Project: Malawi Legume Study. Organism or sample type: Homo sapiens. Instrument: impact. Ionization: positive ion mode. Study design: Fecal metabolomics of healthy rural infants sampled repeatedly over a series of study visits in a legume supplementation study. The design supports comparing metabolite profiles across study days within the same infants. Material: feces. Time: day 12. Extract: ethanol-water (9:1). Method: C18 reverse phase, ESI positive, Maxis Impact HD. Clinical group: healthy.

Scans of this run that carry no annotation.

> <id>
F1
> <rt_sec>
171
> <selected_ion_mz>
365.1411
|mz|Abundance|
|---|---|
|135.078|576|
|183.064|634|
|189.028|481|
|194.071|481|
|201.987|481|
|224.211|634|
|263.082|999|
|304.196|634|
|343.060|500|
|358.949|519|
//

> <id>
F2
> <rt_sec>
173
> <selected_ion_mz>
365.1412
|mz|Abundance|
|---|---|
|199.122|999|
|209.144|888|
|222.037|805|
|237.132|666|
|254.985|666|
|262.043|721|
|263.892|666|
|304.021|805|
|337.130|555|
|339.225|721|
//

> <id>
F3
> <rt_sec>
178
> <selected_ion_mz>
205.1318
|mz|Abundance|
|---|---|
|102.975|102|
|106.035|129|
|144.991|88|
|157.058|102|
|162.017|88|
|164.007|109|
|173.075|88|
|180.084|119|
|186.071|85|
|205.133|999|
//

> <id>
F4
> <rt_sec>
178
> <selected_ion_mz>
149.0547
|mz|Abundance|
|---|---|
|105.034|999|
|106.088|252|
|107.038|193|
|115.999|143|
|117.014|294|
|131.081|160|
|132.004|235|
|140.032|260|
//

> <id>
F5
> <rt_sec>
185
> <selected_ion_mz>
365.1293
|mz|Abundance|
|---|---|
|189.086|88|
|232.071|85|
|250.143|85|
|255.113|81|
|272.092|122|
|288.060|142|
|317.148|85|
|337.200|112|
|363.265|135|
|365.134|999|
//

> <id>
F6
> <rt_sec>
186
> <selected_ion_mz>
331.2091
|mz|Abundance|
|---|---|
|149.060|999|
|165.059|65|
|171.035|63|
|246.166|60|
|250.023|99|
|250.184|65|
|301.111|106|
|308.990|79|
|329.188|125|
|331.210|903|
//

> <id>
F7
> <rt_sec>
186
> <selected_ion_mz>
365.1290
|mz|Abundance|
|---|---|
|127.080|770|
|151.096|913|
|164.981|913|
|203.089|742|
|231.128|828|
|243.104|885|
|259.017|999|
|264.014|856|
|298.835|856|
|328.862|913|
//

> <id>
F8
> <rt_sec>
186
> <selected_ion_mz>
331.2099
|mz|Abundance|
|---|---|
|105.034|67|
|149.060|772|
|150.064|70|
|153.089|45|
|178.100|58|
|233.038|63|
|255.991|45|
|326.934|57|
|329.194|66|
|331.211|999|
//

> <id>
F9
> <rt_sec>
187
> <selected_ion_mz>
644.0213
|mz|Abundance|
|---|---|
|139.992|685|
|149.059|607|
|150.031|803|
|171.119|705|
|195.080|607|
|336.874|685|
|454.090|666|
|458.961|999|
|474.684|705|
|598.923|647|
//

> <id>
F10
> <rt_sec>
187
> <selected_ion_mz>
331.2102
|mz|Abundance|
|---|---|
|105.033|35|
|149.060|808|
|150.063|32|
|157.053|33|
|271.152|23|
|281.986|25|
|301.111|25|
|315.117|41|
|329.191|84|
|331.209|999|
//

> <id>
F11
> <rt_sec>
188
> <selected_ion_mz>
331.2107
|mz|Abundance|
|---|---|
|105.033|31|
|125.078|22|
|149.060|508|
|169.131|23|
|207.068|23|
|230.896|24|
|280.159|23|
|284.938|22|
|329.192|89|
|331.209|999|
//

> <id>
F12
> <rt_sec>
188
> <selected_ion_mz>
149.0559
|mz|Abundance|
|---|---|
|88.013|34|
|105.033|142|
|107.027|46|
|123.964|41|
|130.009|30|
|131.980|37|
|132.004|84|
|134.088|41|
|149.059|999|
//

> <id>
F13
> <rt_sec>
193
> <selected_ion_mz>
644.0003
|mz|Abundance|
|---|---|
|241.991|91|
|305.036|85|
|338.835|88|
|440.081|134|
|492.581|94|
|520.922|83|
|566.382|108|
|577.467|88|
|595.192|114|
|644.008|999|
//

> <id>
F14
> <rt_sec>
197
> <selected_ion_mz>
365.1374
|mz|Abundance|
|---|---|
|84.081|66|
|109.100|87|
|182.998|76|
|259.037|74|
|281.177|66|
|305.165|66|
|341.253|82|
|344.023|99|
|351.129|76|
|365.136|999|
//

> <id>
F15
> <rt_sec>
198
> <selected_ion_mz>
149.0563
|mz|Abundance|
|---|---|
|105.035|880|
|122.024|345|
|125.027|321|
|128.021|464|
|132.004|999|
|132.089|250|
|137.033|404|
//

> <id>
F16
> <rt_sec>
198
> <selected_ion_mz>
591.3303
|mz|Abundance|
|---|---|
|239.288|50|
|297.162|47|
|337.103|51|
|343.167|999|
|344.169|194|
|364.008|50|
|429.164|51|
|471.036|51|
|530.863|47|
|546.075|47|
//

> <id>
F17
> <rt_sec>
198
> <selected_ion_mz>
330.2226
|mz|Abundance|
|---|---|
|127.110|135|
|145.053|86|
|149.060|999|
|150.063|178|
|241.096|193|
|255.115|203|
|267.051|84|
|297.204|102|
|307.011|125|
|330.228|315|
//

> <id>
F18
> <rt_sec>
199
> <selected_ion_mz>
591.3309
|mz|Abundance|
|---|---|
|127.084|55|
|164.069|90|
|337.111|58|
|343.166|999|
|344.169|251|
|347.930|58|
|358.192|64|
|360.089|72|
|416.062|53|
|466.236|89|
//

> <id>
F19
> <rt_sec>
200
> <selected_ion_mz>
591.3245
|mz|Abundance|
|---|---|
|136.076|74|
|225.139|62|
|247.010|42|
|283.151|49|
|343.165|999|
|344.170|222|
|451.060|43|
|467.239|46|
|496.999|42|
|497.166|42|
//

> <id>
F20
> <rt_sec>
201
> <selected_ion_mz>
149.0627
|mz|Abundance|
|---|---|
|88.014|318|
|88.956|303|
|105.033|999|
|130.988|272|
|132.005|409|
//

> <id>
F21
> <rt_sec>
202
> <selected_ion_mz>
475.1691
|mz|Abundance|
|---|---|
|202.949|95|
|225.105|95|
|271.707|95|
|299.139|999|
|337.110|131|
|348.907|95|
|442.040|98|
|452.998|104|
|463.002|95|
|475.171|357|
//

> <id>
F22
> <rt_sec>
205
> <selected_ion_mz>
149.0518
|mz|Abundance|
|---|---|
|77.036|212|
|84.047|174|
|91.056|227|
|105.033|999|
|106.037|182|
|137.006|182|
//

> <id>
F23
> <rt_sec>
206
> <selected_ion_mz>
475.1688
|mz|Abundance|
|---|---|
|93.067|68|
|180.076|63|
|211.121|72|
|226.114|78|
|254.995|66|
|281.899|72|
|299.142|999|
|300.143|135|
|304.926|63|
|470.664|85|
//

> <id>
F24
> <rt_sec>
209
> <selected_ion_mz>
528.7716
|mz|Abundance|
|---|---|
|127.043|109|
|140.067|112|
|163.060|124|
|196.906|95|
|229.160|109|
|233.075|101|
|279.141|109|
|383.003|101|
|383.185|95|
|528.768|999|
//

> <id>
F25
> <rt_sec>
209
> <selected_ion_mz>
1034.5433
|mz|Abundance|
|---|---|
|207.061|103|
|564.906|137|
|632.270|120|
|687.077|117|
|730.805|110|
|802.866|103|
|964.926|124|
|976.391|130|
|1016.554|117|
|1034.551|999|
//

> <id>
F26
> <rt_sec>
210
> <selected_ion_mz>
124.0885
|mz|Abundance|
|---|---|
|108.044|48|
|120.982|60|
|124.085|999|
//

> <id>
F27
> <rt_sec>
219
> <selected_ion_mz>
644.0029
|mz|Abundance|
|---|---|
|184.120|104|
|217.102|76|
|278.987|76|
|338.024|76|
|338.111|76|
|369.999|90|
|388.094|90|
|520.244|98|
|641.001|118|
|644.002|999|
//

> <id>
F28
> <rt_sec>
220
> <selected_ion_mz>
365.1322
|mz|Abundance|
|---|---|
|123.044|66|
|128.960|93|
|135.101|66|
|225.106|62|
|227.060|73|
|232.995|93|
|245.067|110|
|263.041|62|
|287.056|77|
|365.135|999|
//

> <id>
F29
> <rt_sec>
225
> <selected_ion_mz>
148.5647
|mz|Abundance|
|---|---|
|82.015|817|
|86.059|477|
|89.940|522|
|105.034|999|
|121.098|431|
|122.017|477|
|122.971|431|
|130.085|454|
//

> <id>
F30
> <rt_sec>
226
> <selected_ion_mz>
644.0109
|mz|Abundance|
|---|---|
|129.106|69|
|160.133|59|
|290.990|61|
|398.956|61|
|402.015|69|
|573.489|63|
|591.679|76|
|634.967|69|
|641.020|63|
|644.014|999|
//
